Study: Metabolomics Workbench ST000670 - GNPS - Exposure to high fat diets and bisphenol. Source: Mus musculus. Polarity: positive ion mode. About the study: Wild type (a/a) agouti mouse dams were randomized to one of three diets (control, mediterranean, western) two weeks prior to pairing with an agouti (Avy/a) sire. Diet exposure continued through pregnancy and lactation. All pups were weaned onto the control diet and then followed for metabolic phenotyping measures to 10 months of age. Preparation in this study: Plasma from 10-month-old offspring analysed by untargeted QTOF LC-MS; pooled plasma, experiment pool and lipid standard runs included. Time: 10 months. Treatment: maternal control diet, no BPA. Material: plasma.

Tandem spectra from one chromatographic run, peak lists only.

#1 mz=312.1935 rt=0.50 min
165.060 (0.052) 193.068 (0.049) 277.083 (1.000) 277.116 (0.067) 277.159 (0.067) 277.186 (0.034) 294.207 (0.052) 295.101 (0.174) 295.223 (0.087) 312.192 (0.858)

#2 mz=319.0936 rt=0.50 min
136.943 (0.109) 210.122 (0.063) 220.934 (0.049) 259.049 (0.053) 277.056 (0.055) 277.083 (0.226) 287.048 (0.056) 312.120 (0.058) 312.196 (0.649) 319.093 (1.000)

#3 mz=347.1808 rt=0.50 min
59.062 (0.091) 214.178 (0.116) 218.944 (0.117) 259.049 (0.096) 277.082 (0.296) 287.054 (0.101) 303.033 (0.608) 312.198 (0.729) 319.093 (1.000) 347.183 (0.756)

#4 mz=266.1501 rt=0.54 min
166.081 (0.074) 249.076 (0.068) 249.110 (0.135) 261.108 (1.000) 266.153 (0.563)

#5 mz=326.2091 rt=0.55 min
59.057 (0.051) 88.112 (0.111) 261.111 (0.291) 266.116 (0.036) 266.154 (0.613) 266.186 (0.054) 284.152 (0.074) 309.228 (0.165) 326.208 (1.000)

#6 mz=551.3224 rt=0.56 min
137.071 (0.029) 415.211 (0.061) 453.167 (1.000) 459.177 (0.020) 460.269 (0.040) 469.165 (0.020) 502.280 (0.056) 502.315 (0.230) 521.308 (0.308) 551.323 (0.081)

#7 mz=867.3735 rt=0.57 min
451.723 (0.028) 453.166 (1.000) 454.058 (0.031) 454.244 (0.043) 454.382 (0.029) 454.411 (0.021) 454.557 (0.109) 454.723 (0.032) 454.881 (0.026) 867.369 (0.232)

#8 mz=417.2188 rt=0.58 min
117.069 (0.027) 119.086 (1.000) 120.089 (0.706) 121.093 (0.214) 133.067 (0.018) 135.080 (0.062) 136.085 (0.048) 283.144 (0.023) 399.210 (0.016) 417.217 (0.906)

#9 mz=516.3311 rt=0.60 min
60.085 (0.015) 101.108 (0.039) 102.128 (0.536) 415.204 (0.013) 417.221 (0.042) 438.193 (0.020) 462.274 (0.032) 473.263 (1.000) 516.330 (0.788)

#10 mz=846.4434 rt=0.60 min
119.086 (0.135) 135.081 (0.047) 281.139 (0.101) 295.118 (0.025) 397.200 (0.026) 413.888 (0.016) 415.210 (1.000) 432.237 (0.423) 846.440 (0.238)

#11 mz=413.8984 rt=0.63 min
119.087 (0.217) 133.067 (0.042) 199.115 (0.026) 263.129 (0.160) 354.026 (0.086) 380.318 (0.059) 397.164 (0.018) 397.201 (1.000) 397.284 (0.030) 401.021 (0.018)

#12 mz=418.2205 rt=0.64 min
119.085 (0.909) 120.089 (0.864) 121.091 (0.227) 122.100 (0.043) 135.079 (0.088) 136.085 (0.047) 397.202 (0.189) 401.353 (0.044) 414.211 (0.369) 418.219 (1.000)

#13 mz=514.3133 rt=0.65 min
100.112 (0.125) 119.085 (0.104) 135.080 (0.065) 136.083 (0.033) 282.141 (0.032) 283.144 (0.048) 415.212 (0.103) 417.217 (1.000) 434.243 (0.116) 514.314 (0.890)

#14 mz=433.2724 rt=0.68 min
107.086 (0.043) 119.086 (0.726) 120.089 (0.419) 129.054 (0.030) 135.081 (0.309) 136.084 (0.169) 281.138 (0.075) 282.142 (0.117) 415.211 (0.032) 416.215 (1.000)

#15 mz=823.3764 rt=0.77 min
409.174 (0.135) 437.194 (1.000) 453.165 (0.022) 454.172 (0.017) 455.168 (0.035) 515.190 (0.013) 515.318 (0.020) 823.379 (0.345)

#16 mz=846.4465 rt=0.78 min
119.086 (0.086) 135.080 (0.023) 281.138 (0.057) 295.118 (0.011) 397.201 (0.011) 415.211 (1.000) 432.239 (0.269) 437.194 (0.018) 846.442 (0.106)

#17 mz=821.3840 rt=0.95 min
337.026 (0.129) 393.087 (0.388) 407.127 (0.066) 407.184 (0.942) 423.157 (0.093) 437.194 (1.000) 449.150 (0.781) 453.168 (0.396) 522.237 (0.070) 821.387 (0.379)

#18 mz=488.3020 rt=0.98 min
119.085 (0.260) 135.080 (0.155) 249.111 (0.104) 263.127 (0.195) 309.167 (0.135) 397.199 (0.231) 425.234 (0.202) 442.259 (0.945) 443.238 (0.108) 488.299 (1.000)

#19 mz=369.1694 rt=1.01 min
133.064 (0.728) 145.101 (0.330) 163.076 (0.118) 173.096 (1.000) 219.101 (0.238) 278.085 (0.242) 343.139 (0.106) 343.244 (0.136) 352.159 (0.215) 369.175 (0.279)

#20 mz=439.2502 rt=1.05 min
119.085 (0.569) 133.064 (0.092) 261.110 (0.163) 313.241 (0.045) 327.080 (0.091) 353.158 (0.083) 355.113 (0.060) 357.231 (0.048) 372.311 (1.000) 435.159 (0.525)

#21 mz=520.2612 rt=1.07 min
184.073 (0.362) 185.075 (0.036) 186.076 (0.026) 217.098 (0.031) 285.240 (0.027) 450.298 (0.099) 460.266 (0.040) 468.307 (1.000) 502.319 (0.027) 503.230 (0.258)

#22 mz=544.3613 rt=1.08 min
88.114 (0.070) 125.000 (0.036) 184.073 (0.817) 457.287 (0.028) 469.115 (0.049) 503.232 (0.027) 520.326 (0.036) 524.311 (0.084) 525.177 (0.122) 542.323 (1.000)

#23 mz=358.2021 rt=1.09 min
119.089 (0.052) 131.086 (0.049) 149.023 (0.063) 274.969 (0.053) 292.986 (0.189) 299.258 (0.129) 321.238 (1.000) 341.094 (0.172) 341.103 (0.039) 358.205 (0.238)

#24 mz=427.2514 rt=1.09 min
59.063 (0.430) 165.067 (0.226) 247.048 (0.147) 292.990 (0.241) 313.136 (0.083) 321.240 (1.000) 335.034 (0.129) 341.096 (0.699) 344.417 (0.131) 358.208 (0.216)

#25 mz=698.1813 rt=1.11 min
184.074 (0.024) 521.141 (0.104) 568.340 (0.104) 594.168 (0.098) 610.373 (0.029) 612.179 (0.029) 626.160 (0.034) 638.160 (0.053) 656.170 (1.000) 698.179 (0.415)

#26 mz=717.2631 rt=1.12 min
321.242 (0.024) 498.148 (0.031) 521.139 (0.162) 579.146 (0.024) 594.166 (0.107) 612.180 (0.063) 616.175 (0.199) 626.158 (0.079) 656.168 (1.000) 698.180 (0.273)

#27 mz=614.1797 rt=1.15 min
437.210 (0.011) 473.208 (0.023) 481.232 (0.095) 496.333 (0.041) 532.280 (0.059) 532.387 (0.021) 540.307 (0.198) 555.168 (0.121) 612.229 (0.011) 614.183 (1.000)

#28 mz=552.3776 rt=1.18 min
104.106 (0.019) 146.982 (0.025) 184.073 (0.091) 311.260 (0.069) 397.200 (0.035) 457.232 (0.597) 476.316 (0.023) 494.323 (0.516) 516.304 (1.000) 552.373 (0.066)

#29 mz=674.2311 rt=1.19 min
385.270 (0.021) 407.256 (0.048) 531.247 (0.573) 555.173 (0.040) 557.164 (0.029) 590.320 (0.838) 614.182 (1.000) 614.269 (0.028) 616.176 (0.462) 674.232 (0.096)

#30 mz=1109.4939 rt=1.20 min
483.245 (0.018) 507.248 (0.034) 531.249 (0.039) 542.321 (0.088) 566.319 (0.151) 590.320 (0.143) 614.180 (0.236) 616.176 (0.171) 674.229 (0.029) 1109.492 (1.000)

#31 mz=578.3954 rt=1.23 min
184.072 (0.372) 499.218 (0.201) 502.328 (0.040) 520.337 (1.000) 526.333 (0.052) 544.338 (0.084) 550.346 (0.096) 558.293 (0.713) 566.317 (0.047) 578.394 (0.062)

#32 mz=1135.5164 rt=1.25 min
483.250 (0.005) 494.325 (0.009) 542.320 (0.022) 568.337 (0.054) 582.284 (0.008) 616.176 (0.056) 642.308 (0.016) 1061.653 (0.190) 1135.509 (1.000)

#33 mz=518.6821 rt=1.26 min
184.073 (0.183) 203.179 (0.046) 269.226 (0.031) 330.280 (0.035) 361.274 (1.000) 476.313 (0.052) 484.284 (0.070) 494.324 (0.455) 500.310 (0.043) 502.294 (0.794)

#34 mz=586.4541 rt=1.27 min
125.000 (0.058) 184.073 (0.890) 258.113 (0.018) 385.276 (0.019) 415.257 (0.018) 491.257 (0.019) 509.258 (0.016) 550.329 (0.260) 568.340 (1.000) 586.454 (0.075)

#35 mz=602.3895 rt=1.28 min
104.107 (0.029) 184.073 (0.216) 415.251 (0.028) 526.334 (0.024) 542.609 (0.045) 544.341 (1.000) 550.329 (0.100) 568.339 (0.362) 586.451 (0.097) 602.394 (0.086)

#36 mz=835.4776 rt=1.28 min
184.072 (0.197) 526.324 (0.104) 542.316 (0.030) 544.340 (1.000) 550.336 (0.061) 568.339 (0.161) 568.394 (0.019) 586.454 (0.055) 602.328 (0.087) 602.388 (0.064)

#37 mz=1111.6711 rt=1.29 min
184.074 (0.017) 520.340 (0.019) 526.331 (0.010) 544.341 (0.153) 568.341 (0.086) 647.443 (0.007) 1087.675 (0.301) 1088.677 (0.013) 1108.098 (0.006) 1111.674 (1.000)

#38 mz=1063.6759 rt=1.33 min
184.073 (0.027) 502.329 (0.012) 520.340 (0.167) 526.329 (0.012) 544.340 (0.174) 623.439 (0.011) 647.439 (0.010) 1060.257 (0.018) 1063.670 (1.000)

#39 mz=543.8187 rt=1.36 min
60.083 (0.013) 86.098 (0.043) 104.108 (0.215) 125.000 (0.067) 166.062 (0.013) 184.073 (1.000) 258.110 (0.035) 361.273 (0.015) 484.252 (0.013) 526.329 (0.568)

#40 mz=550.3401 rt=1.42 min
125.000 (0.069) 163.014 (0.010) 181.025 (0.011) 184.073 (1.000) 258.111 (0.019) 485.257 (0.016) 491.271 (0.027) 526.329 (0.289) 542.321 (0.013) 544.340 (0.966)

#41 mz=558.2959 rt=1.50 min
104.107 (0.024) 184.072 (0.015) 337.276 (0.018) 372.233 (0.013) 373.234 (0.015) 483.248 (0.345) 499.221 (0.159) 542.322 (0.578) 556.520 (0.012) 558.293 (1.000)

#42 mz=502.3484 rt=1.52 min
291.231 (0.046) 313.276 (0.036) 341.269 (0.054) 359.206 (0.056) 361.274 (0.228) 400.342 (1.000) 443.275 (0.133) 484.284 (0.120) 485.351 (0.137) 502.354 (0.504)

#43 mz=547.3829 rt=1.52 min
86.097 (0.031) 104.107 (0.141) 105.110 (0.037) 124.999 (0.049) 184.073 (1.000) 185.076 (0.213) 313.272 (0.103) 459.248 (0.458) 518.321 (0.545) 529.348 (0.348)

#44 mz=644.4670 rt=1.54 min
89.061 (0.073) 133.085 (0.270) 177.111 (0.173) 221.138 (0.046) 371.227 (0.049) 415.254 (0.214) 459.280 (1.000) 584.303 (0.035) 600.468 (0.597) 627.465 (0.116)

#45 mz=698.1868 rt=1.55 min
133.086 (0.017) 177.112 (0.018) 415.249 (0.024) 459.279 (0.225) 584.296 (0.014) 627.468 (0.039) 644.323 (0.042) 644.494 (1.000) 656.168 (0.106) 698.178 (0.051)

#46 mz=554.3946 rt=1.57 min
104.107 (0.016) 184.073 (0.180) 186.077 (0.010) 478.331 (0.058) 496.341 (1.000) 530.352 (0.031) 546.354 (0.016) 548.363 (0.333) 554.393 (0.073)

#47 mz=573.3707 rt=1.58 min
104.106 (0.018) 184.073 (0.230) 185.078 (0.047) 186.077 (0.047) 478.328 (0.075) 496.340 (1.000) 548.363 (0.078) 554.395 (0.061) 555.356 (0.040) 573.365 (0.772)

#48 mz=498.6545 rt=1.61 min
86.097 (0.045) 104.108 (0.231) 105.111 (0.090) 124.999 (0.066) 184.074 (1.000) 185.076 (0.452) 186.078 (0.321) 315.279 (0.051) 480.336 (0.505) 496.753 (0.044)

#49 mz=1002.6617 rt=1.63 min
363.287 (0.038) 459.248 (0.035) 496.339 (0.324) 497.343 (0.049) 500.349 (0.039) 504.310 (0.069) 518.321 (0.176) 519.323 (0.027) 991.672 (1.000) 992.675 (0.278)

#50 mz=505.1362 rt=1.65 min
178.026 (0.053) 185.079 (0.323) 188.154 (0.163) 364.292 (0.340) 443.284 (0.333) 501.349 (1.000) 501.371 (0.266)

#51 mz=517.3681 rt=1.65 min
133.086 (0.039) 177.111 (0.047) 221.140 (0.014) 239.151 (0.016) 283.177 (0.023) 327.202 (0.530) 495.390 (0.134) 505.316 (0.044) 512.415 (1.000) 517.372 (0.797)

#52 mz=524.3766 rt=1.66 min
104.106 (0.010) 125.000 (0.050) 184.073 (1.000) 185.076 (0.217) 186.077 (0.143) 339.289 (0.019) 504.345 (0.062) 506.353 (0.057) 522.355 (0.371)

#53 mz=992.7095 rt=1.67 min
184.074 (0.123) 478.330 (0.083) 479.334 (0.078) 496.341 (1.000) 497.345 (0.976) 599.440 (0.054) 600.444 (0.081) 989.491 (0.099)

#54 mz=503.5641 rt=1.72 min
179.030 (0.086) 313.272 (0.187) 314.279 (0.103) 362.282 (0.084) 400.251 (0.168) 406.358 (0.068) 436.282 (0.115) 443.276 (0.142) 444.278 (1.000) 454.294 (0.509)

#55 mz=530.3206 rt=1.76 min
125.000 (0.089) 184.074 (1.000) 258.111 (0.022) 313.273 (0.120) 389.306 (0.323) 419.257 (0.039) 478.329 (0.251) 496.340 (0.754) 512.310 (0.018) 530.319 (0.261)

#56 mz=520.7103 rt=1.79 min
104.107 (0.131) 125.000 (0.060) 184.073 (0.794) 426.357 (0.054) 429.319 (1.000) 461.255 (0.065) 496.342 (0.049) 502.329 (0.184) 504.337 (0.033) 518.321 (0.054)

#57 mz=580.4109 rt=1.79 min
104.108 (0.017) 184.073 (0.154) 504.344 (0.055) 520.339 (0.101) 522.356 (1.000) 580.407 (0.075)

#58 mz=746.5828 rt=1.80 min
89.061 (0.064) 133.086 (0.251) 177.112 (0.174) 184.073 (0.125) 503.309 (0.057) 504.342 (0.070) 522.355 (0.982) 547.332 (1.000) 580.409 (0.065) 729.536 (0.096)

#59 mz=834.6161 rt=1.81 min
133.086 (0.036) 177.111 (0.026) 547.333 (0.016) 591.356 (0.152) 635.387 (0.095) 746.561 (0.064) 790.479 (0.013) 790.591 (0.987) 817.577 (0.018) 834.614 (1.000)

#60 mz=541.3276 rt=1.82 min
104.107 (0.458) 184.073 (1.000) 258.109 (0.094) 339.290 (0.343) 445.270 (0.117) 475.216 (0.211) 504.274 (0.128) 504.346 (0.970) 522.358 (0.662) 523.361 (0.106)

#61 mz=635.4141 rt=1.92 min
177.112 (0.019) 184.073 (0.026) 371.229 (0.156) 511.281 (0.067) 553.432 (0.023) 570.356 (0.118) 570.459 (0.395) 575.280 (0.014) 618.185 (0.081) 635.416 (1.000)

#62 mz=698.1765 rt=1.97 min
498.150 (0.018) 521.139 (0.104) 594.169 (0.102) 612.181 (0.039) 619.187 (0.040) 619.438 (0.395) 626.158 (0.041) 638.159 (0.042) 656.169 (1.000) 698.180 (0.388)

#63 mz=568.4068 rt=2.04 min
104.107 (0.014) 125.000 (0.013) 184.074 (0.272) 327.291 (0.020) 433.276 (0.012) 492.347 (0.113) 510.357 (1.000) 568.410 (0.071)

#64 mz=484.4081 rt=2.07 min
133.086 (0.152) 239.149 (1.000) 283.178 (0.108) 284.179 (0.236) 285.181 (0.208) 421.353 (0.380) 438.295 (0.087) 438.379 (0.687) 467.385 (0.099) 484.409 (0.540)

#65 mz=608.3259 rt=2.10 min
184.072 (0.066) 371.227 (0.355) 492.280 (0.047) 511.279 (0.293) 548.306 (0.075) 553.431 (0.111) 570.235 (0.210) 570.354 (0.703) 570.458 (1.000) 608.323 (0.964)

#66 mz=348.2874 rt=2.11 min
93.072 (0.148) 113.061 (0.199) 247.090 (0.054) 253.240 (0.054) 348.290 (1.000)

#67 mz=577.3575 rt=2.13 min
119.086 (0.441) 120.089 (0.135) 133.064 (0.105) 263.128 (0.153) 264.132 (0.077) 397.201 (0.088) 398.206 (0.109) 412.185 (0.053) 531.274 (0.429) 532.279 (1.000)

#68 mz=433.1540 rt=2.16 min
147.116 (0.070) 195.122 (0.096) 223.050 (0.060) 279.112 (0.080) 321.030 (0.139) 377.092 (0.291) 377.326 (0.141) 394.358 (0.077) 422.382 (0.090) 433.155 (1.000)

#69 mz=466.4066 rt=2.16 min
215.146 (0.048) 223.051 (0.079) 239.147 (0.110) 244.998 (0.058) 279.116 (0.074) 321.029 (0.191) 335.176 (0.078) 377.092 (0.319) 433.155 (1.000) 466.412 (0.627)

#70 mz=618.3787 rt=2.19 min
88.113 (0.230) 119.085 (0.014) 433.152 (0.017) 500.157 (0.028) 530.123 (0.013) 531.274 (0.061) 558.168 (0.015) 559.172 (0.143) 590.332 (0.853) 618.380 (1.000)

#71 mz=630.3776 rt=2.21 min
119.086 (0.064) 133.065 (0.045) 263.127 (0.143) 397.203 (0.116) 411.178 (0.083) 531.273 (0.758) 553.255 (0.821) 576.331 (1.000) 576.405 (0.031) 630.380 (0.307)

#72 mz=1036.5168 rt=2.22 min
119.086 (0.019) 397.200 (0.028) 503.305 (0.167) 531.273 (0.304) 546.351 (0.044) 547.357 (0.065) 548.300 (0.143) 548.358 (0.045) 716.552 (1.000) 1036.506 (0.107)

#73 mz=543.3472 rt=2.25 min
240.098 (0.084) 341.307 (0.100) 342.309 (0.092) 411.184 (0.076) 438.383 (0.093) 471.286 (0.072) 472.310 (0.116) 484.253 (0.073) 531.276 (1.000) 531.384 (0.531)

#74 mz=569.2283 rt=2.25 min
184.079 (0.034) 240.098 (0.046) 341.303 (0.039) 411.183 (0.030) 472.312 (0.061) 506.358 (0.052) 531.275 (0.255) 531.384 (0.145) 543.325 (0.050) 569.230 (1.000)

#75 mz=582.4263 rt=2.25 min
184.073 (0.482) 506.362 (0.033) 522.713 (0.012) 524.372 (1.000) 531.281 (0.047) 531.386 (0.018) 543.379 (0.011) 569.231 (0.209) 569.345 (0.014) 582.424 (0.121)

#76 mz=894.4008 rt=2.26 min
521.141 (0.045) 558.168 (0.030) 594.169 (0.060) 616.176 (0.033) 617.180 (0.381) 638.158 (0.079) 656.170 (0.845) 672.524 (0.024) 677.481 (0.155) 894.400 (1.000)

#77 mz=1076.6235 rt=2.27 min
487.280 (0.102) 546.354 (0.967) 656.170 (0.024) 894.399 (0.025) 1069.717 (1.000) 1070.734 (0.020) 1076.621 (0.251)

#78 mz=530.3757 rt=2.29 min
131.007 (0.010) 274.275 (0.022) 333.299 (0.013) 341.304 (0.119) 347.313 (0.045) 350.331 (0.010) 428.375 (0.101) 471.306 (0.266) 528.686 (0.006) 530.380 (1.000)

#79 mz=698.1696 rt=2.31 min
498.152 (0.031) 521.139 (0.110) 594.170 (0.104) 616.180 (0.199) 626.159 (0.039) 628.502 (0.048) 633.456 (0.765) 638.158 (0.051) 656.170 (1.000) 698.180 (0.457)

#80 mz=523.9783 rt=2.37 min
86.098 (0.060) 104.108 (0.248) 125.000 (0.106) 166.063 (0.028) 184.074 (0.928) 184.961 (0.026) 258.111 (0.071) 341.306 (0.153) 447.288 (0.061) 506.361 (1.000)

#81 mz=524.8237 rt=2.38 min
86.098 (0.047) 104.108 (0.201) 125.000 (0.086) 184.074 (1.000) 185.076 (0.039) 258.111 (0.025) 341.306 (0.055) 506.362 (0.331) 507.365 (0.053) 522.697 (0.030)

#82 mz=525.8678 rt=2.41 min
86.097 (0.041) 104.108 (0.181) 105.111 (0.048) 125.000 (0.080) 184.074 (1.000) 185.076 (0.258) 186.077 (0.034) 342.309 (0.041) 507.364 (0.318) 508.367 (0.061)

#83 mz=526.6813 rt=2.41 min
86.098 (0.039) 104.108 (0.211) 105.111 (0.074) 125.000 (0.062) 184.074 (1.000) 185.076 (0.417) 186.078 (0.273) 343.311 (0.051) 508.367 (0.579) 524.696 (0.052)

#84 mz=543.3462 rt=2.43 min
104.108 (0.253) 327.202 (0.388) 341.304 (0.111) 477.227 (0.126) 506.291 (0.106) 506.360 (0.422) 507.364 (0.048) 523.422 (0.094) 540.448 (1.000) 543.345 (0.922)

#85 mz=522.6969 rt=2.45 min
86.097 (0.020) 104.107 (0.103) 124.999 (0.078) 184.073 (1.000) 258.108 (0.018) 339.289 (0.024) 477.222 (0.018) 504.346 (0.224) 506.357 (0.042)

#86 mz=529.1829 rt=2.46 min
184.073 (0.178) 185.077 (0.032) 186.076 (0.052) 470.305 (0.068) 477.228 (0.029) 504.346 (0.114) 506.357 (0.028) 506.378 (0.023) 522.356 (1.000) 524.370 (0.193)

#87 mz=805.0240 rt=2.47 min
104.107 (0.077) 506.359 (0.082) 522.356 (0.029) 524.370 (0.049) 529.381 (0.045) 543.344 (0.079) 543.847 (0.034) 562.320 (0.021) 583.214 (0.018) 805.028 (1.000)

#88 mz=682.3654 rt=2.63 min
337.023 (0.036) 393.085 (0.032) 469.118 (0.021) 525.179 (0.100) 581.242 (0.254) 622.338 (0.005) 637.305 (0.261) 680.182 (0.006) 682.363 (1.000)

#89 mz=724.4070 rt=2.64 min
88.077 (0.010) 88.113 (0.203) 581.244 (0.011) 637.303 (0.027) 682.364 (0.019) 695.356 (0.192) 722.087 (0.008) 724.408 (1.000)

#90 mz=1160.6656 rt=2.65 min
184.072 (0.012) 506.359 (0.015) 524.371 (1.000) 525.374 (0.020) 724.408 (0.178) 1160.664 (0.123)

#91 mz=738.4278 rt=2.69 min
102.092 (0.035) 102.128 (0.184) 525.181 (0.026) 581.242 (0.120) 637.302 (0.358) 657.314 (0.013) 659.286 (0.865) 660.287 (0.016) 677.296 (0.011) 738.420 (1.000)

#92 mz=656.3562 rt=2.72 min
526.183 (0.030) 527.187 (0.056) 538.387 (0.013) 581.243 (0.015) 582.247 (0.076) 583.250 (0.315) 637.305 (0.038) 638.309 (0.032) 639.312 (1.000)

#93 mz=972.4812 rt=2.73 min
525.179 (0.016) 581.242 (0.128) 582.246 (0.022) 583.248 (0.024) 637.305 (1.000) 638.310 (0.151) 639.311 (0.033) 654.332 (0.235) 655.334 (0.042) 972.483 (0.080)

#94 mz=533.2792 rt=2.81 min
119.086 (0.306) 120.088 (0.196) 121.092 (0.036) 133.064 (0.060) 134.069 (0.043) 264.132 (0.036) 397.202 (0.042) 399.209 (0.045) 413.189 (0.038) 533.281 (1.000)

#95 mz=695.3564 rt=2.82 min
59.063 (0.120) 474.305 (0.007) 533.282 (0.152) 533.376 (0.017) 580.542 (0.015) 635.240 (0.018) 635.298 (0.006) 660.430 (0.008) 693.123 (0.007) 695.359 (1.000)

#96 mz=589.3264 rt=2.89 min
59.062 (0.212) 419.184 (0.039) 538.383 (0.045) 553.255 (1.000) 589.327 (0.565)

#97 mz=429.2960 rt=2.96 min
189.160 (0.024) 257.225 (0.069) 352.324 (0.016) 363.308 (0.082) 369.281 (0.100) 369.341 (0.138) 369.352 (0.119) 369.372 (0.174) 429.297 (1.000)

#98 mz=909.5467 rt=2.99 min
379.282 (0.023) 551.494 (0.010) 553.256 (1.000) 557.164 (0.015) 614.180 (0.085) 616.177 (0.104) 674.229 (0.012) 909.549 (0.101)

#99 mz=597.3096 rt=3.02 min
59.061 (0.143) 159.081 (0.149) 371.227 (0.106) 455.134 (0.107) 531.273 (0.373) 539.257 (1.000) 556.169 (0.140) 556.271 (0.456) 556.435 (0.369) 597.311 (0.773)

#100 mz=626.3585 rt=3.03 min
88.112 (0.225) 165.091 (0.131) 432.392 (0.116) 433.396 (0.484) 537.287 (0.125) 539.255 (0.240) 555.286 (0.091) 597.305 (0.355) 597.449 (0.350) 626.360 (1.000)
